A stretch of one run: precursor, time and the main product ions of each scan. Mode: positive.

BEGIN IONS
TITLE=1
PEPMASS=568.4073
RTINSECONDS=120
104.1081 25
184.0733 129
492.3439 65
510.3544 999
568.4074 119
END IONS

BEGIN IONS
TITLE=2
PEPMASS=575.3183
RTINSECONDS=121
59.0635 102
217.1222 49
453.1707 281
455.1996 423
514.1531 999
515.1682 150
END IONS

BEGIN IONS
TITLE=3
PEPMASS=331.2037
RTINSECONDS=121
91.0549 347
92.0581 34
98.9843 999
149.0231 622
150.0294 526
174.9947 93
176.9852 514
205.0858 252
206.0798 76
206.1007 101
252.9945 559
314.1500 685
331.2060 937
END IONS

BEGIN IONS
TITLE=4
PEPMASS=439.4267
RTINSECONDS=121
88.1143 110
155.0121 61
266.2843 212
267.2889 999
284.2940 110
285.2988 457
319.1985 43
352.3196 29
365.2641 126
396.2497 28
421.2924 528
422.2858 26
437.8987 42
439.4277 195
END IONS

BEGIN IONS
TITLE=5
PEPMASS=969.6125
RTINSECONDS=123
473.2703 97
487.3037 33
506.3594 274
510.3505 71
532.3380 999
965.5627 25
965.6022 25
END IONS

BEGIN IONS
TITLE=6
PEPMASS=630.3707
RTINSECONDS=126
100.1119 41
119.0878 37
133.0665 29
263.1245 23
332.1043 23
502.2504 66
502.2786 24
527.1926 19
531.2687 289
532.3399 25
585.2047 20
595.1344 25
613.4113 51
630.3760 999
END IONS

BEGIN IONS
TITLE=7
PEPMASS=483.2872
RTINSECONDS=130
136.9313 78
192.9590 110
292.3015 113
310.3141 96
342.3061 76
364.9707 57
403.1833 88
441.1919 126
441.2123 226
446.3052 117
459.2152 381
460.2288 85
464.3115 196
483.2868 999
END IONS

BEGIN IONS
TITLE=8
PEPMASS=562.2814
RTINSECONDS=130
161.9612 40
162.9563 31
441.2084 899
459.2128 31
459.2222 21
502.2598 999
502.2943 98
503.2542 77
562.2733 251
END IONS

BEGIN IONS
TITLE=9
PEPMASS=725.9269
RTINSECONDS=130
310.3026 72
443.2476 513
444.2444 43
464.3073 177
486.2953 999
487.2947 136
564.2278 130
595.1885 33
666.4650 141
712.5729 37
725.9331 287
END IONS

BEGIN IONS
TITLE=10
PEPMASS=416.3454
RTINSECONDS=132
59.0648 60
88.1125 31
199.0759 27
295.1950 353
296.1971 999
296.2347 26
314.2063 62
355.2253 35
356.2172 172
356.2473 111
356.2678 53
END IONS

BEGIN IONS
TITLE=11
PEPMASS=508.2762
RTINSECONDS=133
104.1072 100
125.0033 23
167.9796 61
184.0728 52
367.2668 21
447.2262 421
506.7459 15
508.2782 999
END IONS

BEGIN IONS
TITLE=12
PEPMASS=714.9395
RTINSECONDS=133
292.2985 256
295.1935 55
310.3138 273
441.2072 135
446.3162 249
459.2133 137
459.2237 190
464.3169 999
465.3057 161
520.2732 73
594.4471 52
599.5118 118
654.4014 109
655.4150 499
END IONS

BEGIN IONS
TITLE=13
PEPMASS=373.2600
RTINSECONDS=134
264.2318 102
271.9389 254
295.1941 999
296.9213 169
299.1655 97
312.3350 74
313.1790 210
313.2074 99
313.3229 309
338.2726 77
355.2199 158
355.2339 211
356.1148 224
373.2625 81
END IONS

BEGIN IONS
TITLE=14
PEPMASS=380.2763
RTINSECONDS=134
81.0187 118
94.0284 84
150.0891 86
193.1421 317
195.1217 159
221.1785 107
222.1463 655
238.1428 153
250.1695 78
279.2159 262
334.2759 68
338.2531 137
378.2634 177
380.2770 999
END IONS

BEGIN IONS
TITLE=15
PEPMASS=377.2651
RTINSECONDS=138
98.9747 22
123.1143 19
214.9518 21
256.9648 759
274.9717 18
295.1976 70
317.0193 60
336.1883 55
377.2664 999
END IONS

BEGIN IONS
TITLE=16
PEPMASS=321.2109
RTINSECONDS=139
59.0637 16
110.9739 22
136.0473 19
150.0657 15
157.0242 15
220.1159 12
238.1529 32
238.1878 13
243.1449 13
251.1493 20
260.9586 27
279.2187 27
303.2256 21
321.2107 999
END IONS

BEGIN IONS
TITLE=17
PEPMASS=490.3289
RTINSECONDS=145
83.0889 9
93.0672 10
100.1137 57
100.1240 10
155.0084 17
318.3131 112
318.3353 34
336.3268 67
336.3465 38
416.2868 91
429.2039 57
472.2957 22
472.3218 140
490.3257 999
END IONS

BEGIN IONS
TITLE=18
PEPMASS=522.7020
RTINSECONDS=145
86.1018 48
104.1052 105
132.1389 59
184.0710 999
341.3124 190
500.7881 115
END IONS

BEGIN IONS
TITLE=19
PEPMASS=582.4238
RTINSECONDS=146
184.0733 102
506.3580 60
524.3706 999
582.4244 117
END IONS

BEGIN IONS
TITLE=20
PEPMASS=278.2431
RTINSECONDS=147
54.9922 8
57.0713 26
84.0823 31
98.9801 197
143.0756 14
158.0114 316
218.0712 67
236.1055 35
260.1555 55
261.2447 156
278.2443 999
END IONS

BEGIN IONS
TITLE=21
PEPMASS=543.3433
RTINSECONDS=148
104.1065 74
162.9466 34
395.1774 138
423.2050 36
437.1924 27
439.1746 86
447.2863 36
483.1396 31
483.1901 28
506.2911 38
506.3575 147
513.8021 40
541.6232 40
543.3455 999
END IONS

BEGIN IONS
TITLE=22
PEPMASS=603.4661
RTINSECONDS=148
321.2099 999
339.2225 22
348.2862 38
395.1803 28
462.2637 31
483.1612 42
518.3162 22
542.2327 29
546.3421 39
585.4100 34
603.4681 812
END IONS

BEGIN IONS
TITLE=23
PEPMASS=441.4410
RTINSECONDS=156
59.0626 18
88.1132 503
321.2075 405
354.3285 18
381.2339 74
441.4404 999
END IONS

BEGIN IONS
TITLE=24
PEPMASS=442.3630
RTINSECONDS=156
59.0649 635
88.1134 999
89.1173 400
100.1104 137
102.1291 109
217.9656 61
309.2754 625
322.2139 589
355.3423 77
END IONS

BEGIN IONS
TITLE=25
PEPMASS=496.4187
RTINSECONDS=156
88.1145 76
89.0625 94
104.1093 115
133.0867 31
184.0764 457
283.1711 168
393.2912 243
452.3715 519
478.3197 119
478.3383 30
479.3979 394
496.4161 999
END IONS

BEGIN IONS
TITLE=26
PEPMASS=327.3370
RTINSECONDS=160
88.1139 91
98.9846 999
100.1103 97
152.0633 320
153.0602 119
174.9897 594
215.0274 274
228.0949 165
233.0322 138
251.0008 484
251.0373 194
309.2055 113
310.1718 204
327.3378 163
END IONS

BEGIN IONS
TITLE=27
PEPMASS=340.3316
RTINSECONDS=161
57.0782 36
59.0635 999
60.0461 37
100.1138 36
195.1145 33
197.0900 50
211.0925 34
220.0212 70
298.1780 123
305.2473 83
323.1739 107
323.2970 21
340.3352 678
END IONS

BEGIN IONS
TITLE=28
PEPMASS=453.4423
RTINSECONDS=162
83.0874 12
88.1136 133
89.0562 102
100.1108 377
319.2972 192
336.3123 25
336.3354 148
354.3410 228
393.1958 53
436.3708 141
453.4462 999
END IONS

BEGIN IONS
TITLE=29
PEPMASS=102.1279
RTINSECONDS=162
58.0678 22
59.9005 7
60.0477 326
60.0849 281
61.0687 8
102.1296 999
END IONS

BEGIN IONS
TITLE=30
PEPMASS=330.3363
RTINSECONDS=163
91.0563 635
98.9859 39
102.1286 32
149.0232 999
149.0450 43
205.0879 300
239.0652 61
257.2437 34
312.3273 307
313.1435 664
313.1740 36
313.2290 103
313.2700 103
330.3330 610
END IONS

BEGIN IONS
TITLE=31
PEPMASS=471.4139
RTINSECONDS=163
88.0767 141
88.1125 999
384.2593 440
END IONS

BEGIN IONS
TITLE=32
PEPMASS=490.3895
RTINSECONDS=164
55.0635 29
83.0869 360
88.1093 111
100.1123 999
259.1556 127
267.1338 258
430.2248 164
447.2753 668
447.2995 125
END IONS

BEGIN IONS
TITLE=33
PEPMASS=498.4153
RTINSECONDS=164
85.0311 34
216.0602 52
294.3144 285
312.3225 21
312.3293 43
344.9320 174
372.9654 292
392.2953 24
399.2433 36
448.3186 113
466.3298 960
498.4130 999
END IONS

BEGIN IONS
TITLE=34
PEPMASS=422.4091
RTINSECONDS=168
70.0669 57
88.1136 29
151.0976 25
319.2851 169
321.2117 43
327.0433 28
334.3137 76
336.3242 48
365.3504 31
365.3803 29
379.3687 222
405.2659 21
405.3543 104
422.4089 999
END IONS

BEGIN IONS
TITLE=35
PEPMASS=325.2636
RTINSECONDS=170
59.0626 129
84.0836 230
88.1136 999
179.1763 112
208.1592 121
208.1725 242
223.1097 500
308.2920 808
308.3129 294
END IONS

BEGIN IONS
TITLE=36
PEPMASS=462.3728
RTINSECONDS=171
86.0958 40
88.1151 23
100.1141 9
124.9992 14
147.0636 7
184.0700 116
341.0140 108
421.3061 38
427.2892 13
429.0834 133
444.4038 52
445.1215 65
462.3729 999
END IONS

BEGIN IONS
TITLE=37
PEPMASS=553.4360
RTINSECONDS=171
88.1135 202
184.0695 56
185.0838 28
294.3101 62
312.3259 73
448.3284 196
466.2920 45
466.3253 980
466.3572 111
495.2618 92
495.3513 252
495.3780 92
553.4351 999
END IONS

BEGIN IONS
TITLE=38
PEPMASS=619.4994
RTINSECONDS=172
229.1350 121
230.1467 227
262.1802 368
293.3094 103
339.3009 37
374.3132 155
413.2836 163
478.3861 284
601.3984 294
601.4351 441
619.4971 999
END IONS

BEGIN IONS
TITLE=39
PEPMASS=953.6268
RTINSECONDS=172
445.2680 209
488.3093 999
953.6240 856
END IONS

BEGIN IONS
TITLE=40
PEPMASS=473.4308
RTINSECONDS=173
59.0627 19
88.0772 27
88.1135 606
161.0208 43
412.2888 14
413.2613 32
429.3034 29
430.2949 213
473.4309 999
END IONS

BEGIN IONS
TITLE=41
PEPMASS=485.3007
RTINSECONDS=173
100.1140 999
192.9558 76
227.1898 55
244.1979 38
294.3145 230
298.2968 42
312.3190 43
312.3317 172
426.2689 75
443.2191 77
443.2398 77
461.2293 208
485.3014 642
END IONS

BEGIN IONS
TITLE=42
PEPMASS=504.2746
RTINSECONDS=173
118.9278 21
161.9603 32
176.9644 17
443.2016 125
443.2262 479
445.2628 40
504.2786 999
END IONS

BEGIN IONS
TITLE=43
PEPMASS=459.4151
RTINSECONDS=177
74.0974 252
88.1129 81
89.1161 21
323.2476 53
459.4171 999
END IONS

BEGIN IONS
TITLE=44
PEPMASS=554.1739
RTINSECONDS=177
73.0491 32
177.1111 21
207.0327 128
223.0633 247
266.9983 210
281.0491 259
297.0803 49
341.0129 36
355.0684 696
371.0992 999
519.1290 27
537.1494 114
537.4392 122
554.1769 264
END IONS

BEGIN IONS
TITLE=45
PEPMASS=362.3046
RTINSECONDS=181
57.0725 30
67.0553 23
71.0868 24
81.0736 36
95.0886 27
109.1021 27
123.1185 21
235.2408 22
253.2535 174
271.2729 23
327.2881 999
345.3015 545
362.3041 471
END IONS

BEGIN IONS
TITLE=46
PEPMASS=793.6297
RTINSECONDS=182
206.1497 22
220.1631 23
221.1731 245
222.1819 37
250.1772 295
266.1735 138
362.3035 108
406.2911 142
408.3069 999
689.4831 23
793.6266 396
END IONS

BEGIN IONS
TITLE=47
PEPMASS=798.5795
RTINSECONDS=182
206.1566 64
220.1731 50
221.1758 440
250.1759 444
266.1722 217
362.3013 166
391.2767 172
406.2885 97
406.3107 43
407.0288 43
408.3060 957
413.2591 471
754.4396 171
798.5756 999
END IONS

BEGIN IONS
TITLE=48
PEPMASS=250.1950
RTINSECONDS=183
55.0587 83
84.0790 103
87.0452 209
100.1174 420
124.0935 249
125.0371 125
166.0599 288
166.0963 288
166.1326 432
204.1935 999
215.0896 164
232.1799 511
END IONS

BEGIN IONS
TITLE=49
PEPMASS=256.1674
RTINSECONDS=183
84.0849 170
89.0578 175
105.0342 352
113.9512 173
127.0850 274
127.0944 130
154.9771 341
163.0731 473
196.0047 162
197.0891 130
214.1535 135
239.1352 999
239.1540 358
256.1641 677
END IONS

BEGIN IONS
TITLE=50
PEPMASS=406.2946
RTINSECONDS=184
84.0829 9
88.1131 22
133.0870 21
207.0275 47
223.0790 7
248.1633 72
266.1615 47
266.1745 205
283.2603 117
324.1846 33
324.2300 47
348.2834 43
371.2935 119
406.2914 999
END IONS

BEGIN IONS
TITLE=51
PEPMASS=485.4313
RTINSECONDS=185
83.0880 26
100.1127 389
307.2514 16
323.2291 87
324.2267 156
365.2427 12
383.2452 11
384.2481 27
384.2766 12
384.2940 12
425.2332 9
425.2669 18
425.3209 22
485.4305 999
END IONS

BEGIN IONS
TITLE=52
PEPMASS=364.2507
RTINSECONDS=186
71.0915 45
88.1191 76
138.1327 95
180.0701 58
254.2541 51
255.2676 155
323.2064 97
323.2291 846
323.2522 77
327.2899 39
328.3018 137
329.2974 999
347.1951 60
347.3062 931
END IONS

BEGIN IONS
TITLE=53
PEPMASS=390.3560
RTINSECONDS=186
88.1098 195
95.0869 81
117.0539 180
179.1452 111
303.1857 72
313.2569 368
313.2756 368
330.2285 302
330.2467 999
355.2875 958
373.2366 241
373.3157 241
390.3604 846
END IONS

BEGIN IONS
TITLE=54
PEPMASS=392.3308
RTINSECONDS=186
71.0859 38
121.0273 37
149.0235 999
150.0268 426
167.0330 111
168.0376 75
204.1865 61
234.2062 105
250.2061 39
262.1493 27
279.1607 41
280.1610 46
351.3058 466
392.3295 24
END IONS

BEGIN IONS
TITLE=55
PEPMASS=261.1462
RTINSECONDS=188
98.9762 999
99.9742 48
99.9831 64
139.9997 228
141.0071 229
141.0432 115
158.9955 122
159.0353 223
160.0030 81
160.0342 122
200.0205 91
200.0594 46
201.0663 639
END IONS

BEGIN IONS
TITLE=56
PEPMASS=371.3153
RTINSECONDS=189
59.0611 302
101.1117 120
129.0547 272
267.0028 130
288.1221 271
330.2495 999
END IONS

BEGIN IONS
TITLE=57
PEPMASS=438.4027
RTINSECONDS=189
113.0012 179
169.0250 637
239.1421 40
367.3498 43
421.2686 999
421.3165 49
438.3979 22
END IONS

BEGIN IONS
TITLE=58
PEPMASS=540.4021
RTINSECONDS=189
59.0657 26
88.1147 315
310.2128 240
327.1954 61
344.9536 95
372.9674 197
420.2345 134
443.2203 72
480.1728 149
480.3367 74
481.2202 37
522.4333 155
540.4044 999
END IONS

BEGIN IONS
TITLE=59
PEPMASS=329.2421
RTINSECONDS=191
62.0616 10
80.9702 6
88.1151 7
98.9841 163
174.9931 110
176.9870 42
251.0003 44
252.9934 102
311.3124 25
312.1845 9
312.2770 6
312.2996 55
329.2427 999
END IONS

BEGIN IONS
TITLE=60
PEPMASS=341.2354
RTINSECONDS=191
91.0594 24
152.0602 43
167.0838 42
167.0929 45
228.0954 67
265.0672 32
323.2233 999
341.2374 73
END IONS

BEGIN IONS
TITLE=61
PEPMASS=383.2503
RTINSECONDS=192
322.1966 23
323.2258 999
341.2352 32
383.2511 216
END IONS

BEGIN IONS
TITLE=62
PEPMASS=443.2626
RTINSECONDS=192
256.2640 26
309.2116 150
323.2260 856
383.2487 127
383.2837 75
425.3757 92
443.2564 999
END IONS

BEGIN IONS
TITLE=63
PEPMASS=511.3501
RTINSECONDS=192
59.0630 185
125.0025 13
184.0773 16
185.0763 33
370.3308 57
370.3488 144
451.2365 13
451.2680 63
511.3560 999
END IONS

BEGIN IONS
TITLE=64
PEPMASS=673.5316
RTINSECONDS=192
315.2301 40
329.2423 999
329.2993 35
367.2814 158
389.2643 47
467.3766 21
613.5089 325
631.5106 39
671.3292 25
673.5334 824
END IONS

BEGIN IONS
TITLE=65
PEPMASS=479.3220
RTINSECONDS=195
59.0634 241
88.1140 764
89.1161 213
323.2255 23
391.2458 26
406.3600 20
479.3232 999
END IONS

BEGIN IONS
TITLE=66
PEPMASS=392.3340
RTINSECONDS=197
57.0726 23
71.0866 23
149.0230 999
150.0273 429
167.0338 133
168.0372 59
204.1916 48
234.2045 167
250.1978 44
271.9443 36
279.1501 33
280.1610 96
END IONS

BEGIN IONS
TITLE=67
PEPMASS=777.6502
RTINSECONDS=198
149.0226 167
204.1951 366
205.1993 118
233.1919 145
234.2033 971
244.1975 157
250.1970 352
318.3270 84
346.3324 93
391.2836 421
392.2851 448
392.3296 461
662.6191 103
777.6512 999
END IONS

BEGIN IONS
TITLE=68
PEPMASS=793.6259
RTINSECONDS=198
206.1556 27
220.1677 63
221.1744 500
222.1823 42
249.1689 45
250.1782 397
266.1730 155
294.1648 37
362.3019 165
408.3067 999
793.6243 756
END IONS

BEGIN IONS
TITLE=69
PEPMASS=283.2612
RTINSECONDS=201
102.9706 999
114.9606 855
162.9910 531
163.0266 866
171.0218 399
180.9709 228
181.0572 320
182.0648 309
196.1479 321
227.0884 601
247.2377 267
265.1010 387
266.1125 332
283.2591 343
END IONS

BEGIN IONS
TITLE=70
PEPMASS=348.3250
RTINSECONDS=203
80.9758 34
86.0952 58
98.9853 169
98.9994 49
113.0594 237
174.9931 66
176.9839 132
176.9939 242
252.9922 118
254.9884 99
307.2897 22
313.2714 22
331.0015 650
348.3252 999
END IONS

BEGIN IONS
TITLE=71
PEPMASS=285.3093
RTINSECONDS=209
83.0584 157
88.1134 892
127.0829 195
165.0055 999
181.0108 465
201.1264 797
END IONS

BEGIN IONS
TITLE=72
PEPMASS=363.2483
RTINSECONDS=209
84.0859 240
149.0179 80
152.9171 324
242.9856 999
251.0428 415
END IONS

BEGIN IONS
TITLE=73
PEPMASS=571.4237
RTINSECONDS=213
89.0624 36
133.0852 97
177.1114 58
301.1362 57
413.2656 999
446.0101 48
453.1941 38
460.0368 44
467.2155 50
509.2225 34
511.2107 46
562.9135 284
563.4214 54
571.4294 904
END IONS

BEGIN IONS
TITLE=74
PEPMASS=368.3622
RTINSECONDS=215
59.0631 795
88.1138 77
89.1088 24
102.0971 37
198.0890 21
267.1341 63
280.0906 44
281.0980 43
281.1687 75
310.3127 145
333.2845 27
351.2121 86
351.3021 21
368.3629 999
END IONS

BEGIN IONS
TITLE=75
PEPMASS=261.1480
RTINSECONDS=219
88.1143 92
98.9756 999
99.9794 49
101.9531 133
140.0001 283
141.0031 643
159.0311 447
160.0017 125
160.0370 42
160.0468 125
201.0635 163
END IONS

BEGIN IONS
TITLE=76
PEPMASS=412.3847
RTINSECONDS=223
83.0881 139
88.1139 310
100.1129 814
125.1311 58
137.1310 91
325.2785 93
346.3068 96
352.2141 64
359.3675 65
377.3409 184
395.2601 73
395.2748 77
395.3878 999
412.3853 240
END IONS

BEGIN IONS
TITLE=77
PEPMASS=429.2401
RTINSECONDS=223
59.0675 19
88.1153 22
165.0862 14
265.0027 13
307.8200 7
340.3508 7
368.8799 15
412.3804 16
429.2399 999
END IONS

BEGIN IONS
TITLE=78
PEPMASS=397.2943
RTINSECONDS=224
59.0640 11
88.1124 43
100.1189 20
155.0344 134
173.0400 132
173.0639 13
209.0767 22
211.0990 14
276.9364 33
285.1647 151
296.1409 17
338.1750 18
339.1633 9
397.2915 999
END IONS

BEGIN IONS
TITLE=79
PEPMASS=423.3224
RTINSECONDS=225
88.0830 17
88.1136 380
123.1168 15
154.9310 11
156.9490 11
214.9553 26
214.9885 80
258.9774 57
284.3019 15
302.9464 38
302.9685 31
321.9765 63
363.0210 84
423.3239 999
END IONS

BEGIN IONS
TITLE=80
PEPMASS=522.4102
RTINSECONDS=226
132.1387 999
147.0825 29
184.0735 190
311.2942 28
358.3129 51
372.9710 31
435.2766 101
464.3922 87
END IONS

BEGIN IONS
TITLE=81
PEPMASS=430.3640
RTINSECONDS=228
69.0734 66
88.1141 999
100.1139 444
102.1276 956
211.2023 86
239.2406 152
301.1298 103
310.1918 139
311.2940 174
311.3077 104
342.0186 109
395.3515 470
413.2500 160
413.3584 641
END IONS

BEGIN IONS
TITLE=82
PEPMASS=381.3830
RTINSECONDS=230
88.1082 16
98.9723 17
102.1247 27
172.9485 23
196.1282 12
260.9584 139
280.1606 15
298.1857 121
319.2924 47
336.3242 121
381.3879 999
END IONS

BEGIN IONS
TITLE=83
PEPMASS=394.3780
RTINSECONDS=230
57.0722 30
59.0631 760
59.0900 34
102.1297 29
149.0230 234
150.0271 251
151.0266 330
152.0308 187
168.0381 76
169.0475 85
195.1184 51
377.2608 85
377.3299 42
394.3759 999
END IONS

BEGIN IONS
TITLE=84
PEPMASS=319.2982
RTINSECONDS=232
67.0589 72
88.1150 16
91.0606 33
93.0709 25
123.1131 29
154.9369 33
198.9570 37
214.9561 39
217.9619 26
240.9852 59
257.0105 28
301.2915 106
302.2857 30
319.2951 999
END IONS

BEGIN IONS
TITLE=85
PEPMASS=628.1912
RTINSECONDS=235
207.0292 97
223.0629 239
238.1638 45
241.0755 73
266.9980 194
281.0511 184
297.0808 59
341.0170 180
355.0688 969
371.1018 999
429.0902 162
445.1187 200
593.1555 102
628.1893 732
END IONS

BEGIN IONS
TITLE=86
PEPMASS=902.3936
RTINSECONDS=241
649.2064 56
689.2384 64
729.2703 25
767.2839 142
807.3151 118
882.5342 23
885.3611 999
886.3619 82
887.3168 49
902.3878 116
END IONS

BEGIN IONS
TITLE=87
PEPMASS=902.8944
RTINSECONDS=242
649.2079 34
689.2386 42
690.2440 22
767.2847 95
768.2889 72
807.3168 73
808.3192 57
885.3608 848
886.3635 999
887.3635 54
902.8905 27
END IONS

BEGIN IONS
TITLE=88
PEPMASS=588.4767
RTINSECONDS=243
59.0647 126
201.1164 356
313.2420 914
571.4193 999
END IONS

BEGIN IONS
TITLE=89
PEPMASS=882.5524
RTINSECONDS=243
184.0691 86
697.5042 999
882.5482 937
END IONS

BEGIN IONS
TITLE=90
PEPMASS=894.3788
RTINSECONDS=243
571.1641 29
689.2238 24
690.2422 23
767.2851 99
768.3026 34
807.3295 63
808.3467 21
885.3668 999
886.3674 961
887.3779 135
894.3732 76
END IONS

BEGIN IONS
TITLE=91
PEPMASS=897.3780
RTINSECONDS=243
649.2044 72
712.6189 61
767.2938 190
808.3156 65
885.3572 451
885.3880 133
886.3636 622
886.4014 140
887.3674 148
888.8976 116
891.3743 999
892.3754 807
893.3812 71
897.3829 519
END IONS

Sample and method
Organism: Mus musculus
Study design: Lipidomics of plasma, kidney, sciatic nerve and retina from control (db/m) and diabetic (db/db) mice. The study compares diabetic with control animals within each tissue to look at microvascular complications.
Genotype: db/db
Health: diabetic
Material: sciatic nerve
Enos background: +/+
Study: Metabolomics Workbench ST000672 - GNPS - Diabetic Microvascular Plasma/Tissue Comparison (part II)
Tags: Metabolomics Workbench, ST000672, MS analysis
